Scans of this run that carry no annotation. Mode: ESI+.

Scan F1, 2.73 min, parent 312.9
MAIN PEAKS: [123.1 / 149.0 / 167.1 / 180.0 / 191.9 / 214.9 / 224.1 / 225.4 / 229.4 / 230.9 / 235.3 / 238.4 / 246.9 / 258.9 / 258.9 / 260.9 / 269.9 / 270.4 / 273.9 / 276.9 / 277.9 / 278.9 / 281.9 / 294.9 / 295.3 / 296.9 / 308.9 / 312.9]

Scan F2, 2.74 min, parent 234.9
MAIN PEAKS: [59.6 / 65.8 / 83.5 / 107.0 / 113.0 / 118.9 / 125.3 / 130.9 / 132.9 / 134.5 / 134.9 / 153.0 / 153.0 / 158.9 / 162.0 / 162.7 / 174.0 / 180.9 / 184.7 / 191.9 / 196.9 / 198.9 / 200.9 / 213.4 / 216.9 / 217.0 / 218.9 / 235.0]

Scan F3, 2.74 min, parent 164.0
MAIN PEAKS: [77.1 / 89.0 / 116.0 / 116.9 / 125.0 / 134.0 / 134.5 / 134.9 / 139.5 / 143.0 / 157.0]
OTHER PEAKS: [93.8 / 105.3]

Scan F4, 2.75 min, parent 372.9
MAIN PEAKS: [109.1 / 128.1 / 170.6 / 186.9 / 239.3 / 263.9 / 288.9 / 291.4 / 294.9 / 298.9 / 302.8 / 310.9 / 312.9 / 314.2 / 318.9 / 319.9 / 320.9 / 336.9 / 337.9 / 339.9 / 346.9 / 347.4 / 348.1 / 353.9 / 354.9 / 356.9 / 358.8 / 372.9]

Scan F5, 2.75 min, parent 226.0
MAIN PEAKS: [78.4 / 79.8 / 82.0 / 83.6 / 98.0 / 105.0 / 118.9 / 121.0 / 122.0 / 123.0 / 124.0 / 134.9 / 139.0 / 141.0 / 145.9 / 149.0 / 157.0 / 162.9 / 167.0 / 169.9 / 175.0 / 179.0 / 180.0 / 185.0 / 193.9]
OTHER PEAKS: [117.0 / 139.4 / 153.4]

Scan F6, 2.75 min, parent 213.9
MAIN PEAKS: [69.8 / 98.0 / 107.0 / 116.0 / 116.9 / 121.0 / 122.9 / 123.0 / 125.0 / 126.7 / 127.9 / 131.0 / 134.0 / 134.9 / 140.0 / 143.0 / 143.5 / 144.0 / 146.9 / 153.0 / 155.0 / 164.0 / 164.5 / 168.9 / 169.1 / 171.0 / 173.0 / 200.9]

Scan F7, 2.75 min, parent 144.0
MAIN PEAKS: [98.0 / 103.9 / 107.0 / 115.9 / 116.0 / 125.0 / 125.0 / 134.0 / 134.0 / 134.9 / 135.0 / 140.0 / 141.0]
OTHER PEAKS: [107.3 / 107.5]

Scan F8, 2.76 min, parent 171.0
MAIN PEAKS: [70.5 / 91.0 / 98.0 / 107.0 / 111.0 / 116.9 / 118.3 / 120.9 / 125.0 / 134.0 / 134.9 / 135.0 / 136.9 / 153.0 / 153.0 / 155.0 / 155.4 / 160.8 / 171.0]
OTHER PEAKS: [83.9 / 116.0 / 153.3 / 153.6]

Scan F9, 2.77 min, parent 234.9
MAIN PEAKS: [121.0 / 148.2 / 155.8 / 165.9 / 175.0 / 175.1 / 183.9 / 185.0 / 187.9 / 199.9 / 207.1 / 210.9 / 216.9 / 234.9]
OTHER PEAKS: [69.5 / 72.0 / 132.9 / 140.9 / 143.0 / 147.0 / 168.9 / 177.4 / 191.9 / 198.9 / 200.9 / 201.0 / 202.9 / 218.9]

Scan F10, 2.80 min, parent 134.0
MAIN PEAKS: [66.3 / 114.0 / 116.9 / 125.0 / 134.0]
OTHER PEAKS: [50.2]

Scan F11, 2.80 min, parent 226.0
MAIN PEAKS: [61.5 / 97.3 / 98.0 / 115.9 / 120.9 / 139.0 / 141.0 / 148.9 / 157.0 / 162.9 / 175.0 / 176.4 / 182.9 / 185.0 / 196.9 / 197.0]
OTHER PEAKS: [186.5]

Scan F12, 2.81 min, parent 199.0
MAIN PEAKS: [48.7 / 49.5 / 80.7 / 92.4 / 94.3 / 99.3 / 102.0 / 116.9 / 121.0 / 121.4 / 129.1 / 133.5 / 134.9 / 139.0 / 140.0 / 140.0 / 141.0 / 156.5 / 157.0 / 159.0 / 162.9 / 163.9 / 175.0 / 176.0 / 177.0 / 193.0 / 194.9]
OTHER PEAKS: [70.4]

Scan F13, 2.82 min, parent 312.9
MAIN PEAKS: [72.5 / 165.4 / 165.6 / 182.0 / 210.9 / 215.9 / 225.4 / 232.9 / 237.0 / 246.9 / 254.9 / 258.9 / 259.9 / 260.9 / 261.9 / 263.9 / 264.9 / 276.9 / 277.9 / 277.9 / 281.9 / 286.9 / 294.9 / 295.9 / 296.9 / 299.0 / 312.9 / 313.2]

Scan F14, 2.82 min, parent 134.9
MAIN PEAKS: [52.2 / 89.0 / 98.0 / 98.8 / 107.0 / 111.0 / 116.9 / 125.0 / 134.9]

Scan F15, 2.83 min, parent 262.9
MAIN PEAKS: [80.5 / 108.5 / 164.9 / 175.0 / 180.9 / 183.4 / 183.9 / 191.9 / 194.0 / 194.4 / 198.9 / 199.4 / 203.9 / 205.4 / 213.0 / 214.9 / 216.9 / 226.9 / 227.9 / 230.9 / 231.4 / 232.4 / 234.7 / 235.0 / 236.9 / 238.0 / 245.9 / 248.9]

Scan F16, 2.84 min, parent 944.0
MAIN PEAKS: [405.3 / 453.9 / 507.0 / 516.7 / 567.0 / 582.8 / 657.9 / 782.0 / 832.7 / 944.0]
OTHER PEAKS: [55.2 / 457.2 / 512.7 / 523.1 / 525.7 / 678.0 / 802.1]

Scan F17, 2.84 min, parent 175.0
MAIN PEAKS: [64.8 / 78.5 / 103.1 / 107.0 / 116.0 / 116.1 / 116.9 / 121.0 / 122.9 / 123.9 / 125.0 / 138.0 / 138.9 / 138.9 / 139.0 / 139.9 / 140.0 / 141.0 / 143.0 / 148.9 / 154.1 / 157.0 / 158.0 / 159.0 / 164.0 / 175.0]
OTHER PEAKS: [98.0 / 134.9]

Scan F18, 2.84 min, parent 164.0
MAIN PEAKS: [83.5 / 89.0 / 98.0 / 104.0 / 107.0 / 116.0 / 116.9 / 118.9 / 119.9 / 125.0 / 134.0 / 134.9 / 136.1 / 137.0 / 139.0 / 143.0 / 143.0]
OTHER PEAKS: [134.6]

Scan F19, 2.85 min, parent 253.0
MAIN PEAKS: [180.9 / 198.9 / 216.9 / 217.9 / 218.9 / 234.9 / 253.0]
OTHER PEAKS: [52.7 / 87.2 / 105.9 / 108.3 / 116.9 / 148.0 / 160.9 / 165.9 / 168.9 / 178.9 / 199.9 / 200.9 / 201.9 / 201.9 / 217.0 / 219.9 / 220.9 / 223.9 / 225.4 / 236.9 / 240.9]

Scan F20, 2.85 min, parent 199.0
MAIN PEAKS: [87.0 / 91.3 / 95.8 / 116.9 / 121.0 / 122.9 / 130.5 / 134.9 / 137.9 / 138.9 / 139.0 / 139.0 / 141.0 / 144.3 / 146.9 / 148.1 / 153.0 / 154.9 / 157.0 / 158.0 / 159.0 / 160.9 / 169.0 / 175.0 / 176.0 / 177.0 / 186.9 / 194.9]

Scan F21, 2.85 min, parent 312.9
MAIN PEAKS: [50.1 / 74.6 / 88.9 / 157.1 / 162.9 / 191.9 / 201.4 / 218.9 / 222.9 / 240.4 / 251.9 / 256.9 / 258.9 / 260.9 / 269.9 / 273.9 / 276.9 / 278.9 / 286.9 / 288.9 / 294.9 / 295.0 / 295.9 / 296.2 / 296.9 / 299.9 / 308.9 / 312.9]

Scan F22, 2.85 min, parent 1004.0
MAIN PEAKS: [50.5 / 143.3 / 507.5 / 757.8 / 822.5 / 864.0 / 944.0 / 945.0 / 945.0]
OTHER PEAKS: [678.0 / 756.5 / 870.5 / 939.7]

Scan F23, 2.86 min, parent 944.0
MAIN PEAKS: [304.7 / 432.5 / 442.5 / 508.1 / 566.0 / 605.7 / 613.1 / 635.1 / 699.7 / 747.0 / 765.2 / 798.6 / 811.5 / 853.9 / 941.5 / 943.6 / 944.0 / 944.2]
OTHER PEAKS: [64.4 / 269.9 / 546.0 / 679.0 / 693.8 / 794.6 / 826.6 / 871.6 / 898.9 / 902.0]

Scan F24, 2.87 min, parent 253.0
MAIN PEAKS: [198.9 / 216.9 / 234.9 / 237.0 / 253.0]
OTHER PEAKS: [53.7 / 77.4 / 95.2 / 97.9 / 122.0 / 139.0 / 142.5 / 168.9 / 175.9 / 180.9 / 182.9 / 195.9 / 199.4 / 199.9 / 204.3 / 213.1 / 213.9 / 217.9 / 222.9 / 230.9 / 243.4 / 247.9 / 252.9]

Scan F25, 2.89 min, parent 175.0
MAIN PEAKS: [61.9 / 90.9 / 96.8 / 98.0 / 115.0 / 116.0 / 117.9 / 118.9 / 121.0 / 122.9 / 125.0 / 134.0 / 139.0 / 141.0 / 143.0 / 144.5 / 150.0 / 157.0 / 159.0 / 164.0 / 175.0]
OTHER PEAKS: [49.6 / 116.9 / 126.8 / 143.1 / 143.7 / 152.3 / 173.0]

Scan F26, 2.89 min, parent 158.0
MAIN PEAKS: [67.5 / 89.0 / 98.0 / 99.3 / 107.0 / 107.0 / 112.0 / 116.0 / 116.9 / 117.0 / 120.9 / 122.9 / 125.0 / 125.5 / 126.0 / 130.0 / 134.0 / 134.5 / 134.9 / 142.0 / 143.0 / 143.5 / 153.0 / 153.9 / 156.0]
OTHER PEAKS: [96.3 / 141.0 / 144.0]

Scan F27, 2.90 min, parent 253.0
MAIN PEAKS: [180.9 / 198.9 / 199.9 / 200.9 / 216.9 / 234.9 / 237.0]
OTHER PEAKS: [50.9 / 66.9 / 98.1 / 120.3 / 121.0 / 123.9 / 143.1 / 167.9 / 172.4 / 176.9 / 178.4 / 188.1 / 194.9 / 218.0 / 227.3 / 230.4 / 234.8 / 235.9 / 236.0 / 252.9 / 253.0]

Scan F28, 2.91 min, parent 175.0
MAIN PEAKS: [90.9 / 121.0 / 122.0 / 134.0 / 134.5 / 134.9 / 139.0 / 140.0 / 141.0 / 141.9 / 143.5 / 157.0 / 163.0 / 173.0 / 175.0]
OTHER PEAKS: [63.9 / 71.0 / 99.6 / 118.9 / 119.0 / 121.9 / 122.9 / 125.0 / 136.9 / 139.1 / 143.0 / 144.0 / 166.0]

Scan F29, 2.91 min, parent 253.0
MAIN PEAKS: [70.9 / 121.0 / 180.9 / 183.9 / 198.9 / 199.9 / 200.9 / 216.9 / 218.9 / 223.9 / 235.0 / 252.9]
OTHER PEAKS: [71.8 / 97.0 / 156.0 / 161.1 / 162.8 / 178.7 / 195.9 / 197.5 / 199.9 / 201.9 / 204.9 / 208.9 / 212.9 / 217.9 / 219.9 / 235.9]

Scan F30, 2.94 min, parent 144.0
MAIN PEAKS: [47.0 / 89.0 / 94.3 / 107.0 / 116.0 / 116.9 / 117.0 / 117.9 / 125.0 / 125.0 / 134.0 / 134.5 / 134.9]
OTHER PEAKS: [120.9 / 125.2]

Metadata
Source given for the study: Actinomyces
Instrument: maXis
Study: ICBG Stuffs Upload
